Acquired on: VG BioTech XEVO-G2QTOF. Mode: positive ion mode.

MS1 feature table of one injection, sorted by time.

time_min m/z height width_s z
0.95 128.041 5.7e2 2 -
0.95 276.113 4.2e2 1 -
0.95 271.074 3.7e2 1 -
0.95 526.169 3.6e2 1 -
0.95 307.080 7.4e2 3 -
0.95 883.265 6.6e2 1 -
0.95 712.693 6.6e2 1 -
0.95 204.087 5.9e2 2 -
0.95 783.210 4.8e2 1 -
0.95 175.024 4.7e2 3 -
0.95 230.988 4.5e2 2 -
0.95 523.183 4.1e2 1 -
0.95 650.201 3.6e2 1 -
0.96 99.044 9.3e2 1 -
0.96 723.189 7.5e2 1 -
0.96 448.169 3.4e2 1 -
0.96 348.071 6.1e2 2 -
0.96 531.058 5.4e2 1 -
0.96 128.070 4.4e2 2 -
0.96 433.021 4.1e2 1 -
0.96 124.040 8.3e2 4 -
0.96 143.035 5.1e2 2 -
0.96 231.028 4.5e2 1 -
0.96 113.025 4.5e2 2 -
0.96 354.615 4.1e2 1 2
0.96 231.098 3.8e2 2 -
0.96 361.138 3.6e2 2 -
0.96 664.118 3.6e2 1 -
0.96 129.110 3.5e2 2 -
0.96 335.073 5.8e2 3 -
0.96 740.161 3.9e2 1 -
0.96 883.754 3.6e2 2 -
0.96 246.065 3.4e2 1 -
0.96 305.999 6.2e2 1 -
0.96 577.107 4.9e2 1 -
0.96 89.026 4.0e2 1 -
0.96 365.119 3.7e2 1 -
0.96 343.132 6.6e2 1 -
0.96 324.013 5.3e2 3 -
0.96 410.016 4.8e2 1 -
0.96 384.089 4.2e2 1 -
0.97 370.086 9.2e2 1 -
0.97 531.065 8.8e2 3 1
0.97 306.004 8.7e2 4 -
0.97 368.001 4.7e2 3 -
0.97 128.045 4.4e2 1 -
0.97 158.117 4.2e2 2 -
0.97 361.132 3.4e2 1 -
0.97 189.040 8.3e2 4 -
0.97 650.211 8.3e2 1 -
0.97 279.053 6.3e2 2 -
0.97 204.122 4.8e2 2 -
0.97 397.052 4.3e2 1 -
0.97 256.086 4.3e2 1 -
0.97 181.045 4.1e2 1 -
0.97 324.019 3.9e2 1 -
0.97 187.115 7.6e2 1 -
0.97 138.059 4.8e2 1 -
0.97 490.183 7.5e2 1 -
0.97 348.067 6.4e2 1 -
0.97 525.666 4.6e2 3 -
0.97 291.062 3.7e2 1 -
0.97 72.078 3.6e2 1 -
0.97 230.995 5.2e2 1 -
0.97 128.041 3.6e2 1 -
0.98 157.023 8.8e2 1 -
0.98 381.022 4.2e2 1 -
0.98 572.065 3.8e2 2 -
0.98 837.110 3.7e2 1 -
0.98 101.024 4.2e2 3 -
0.98 160.097 4.0e2 3 -
0.98 136.062 3.7e2 2 -
0.98 354.104 5.5e2 3 -
0.98 463.064 4.3e2 1 -
0.98 405.011 6.0e2 2 -
0.98 163.063 4.0e2 1 -
0.98 278.978 3.8e2 2 -
0.99 150.078 3.7e2 3 -
0.99 397.037 5.4e2 2 -
0.99 205.949 8.0e2 1 -
0.99 368.008 5.8e2 3 -
0.99 499.116 4.4e2 2 -
0.99 346.047 9.4e2 2 1
0.99 490.176 3.9e2 1 -
0.99 230.990 6.9e2 6 -
0.99 180.051 4.1e2 2 -
1.00 277.936 7.4e2 2 -
1.00 363.966 4.0e2 2 -
1.00 306.006 5.1e2 2 -
1.00 158.118 3.4e2 1 -
1.00 231.966 4.3e2 3 -
1.00 307.079 5.5e2 1 -
1.00 335.074 4.7e2 1 -
1.01 531.072 4.8e2 1 -
1.01 98.988 5.0e2 1 -
1.01 517.002 4.6e2 3 -
1.01 141.959 3.5e2 5 -
1.01 124.040 5.8e2 2 -
1.01 463.056 3.9e2 1 -
1.02 277.029 9.6e2 1 -
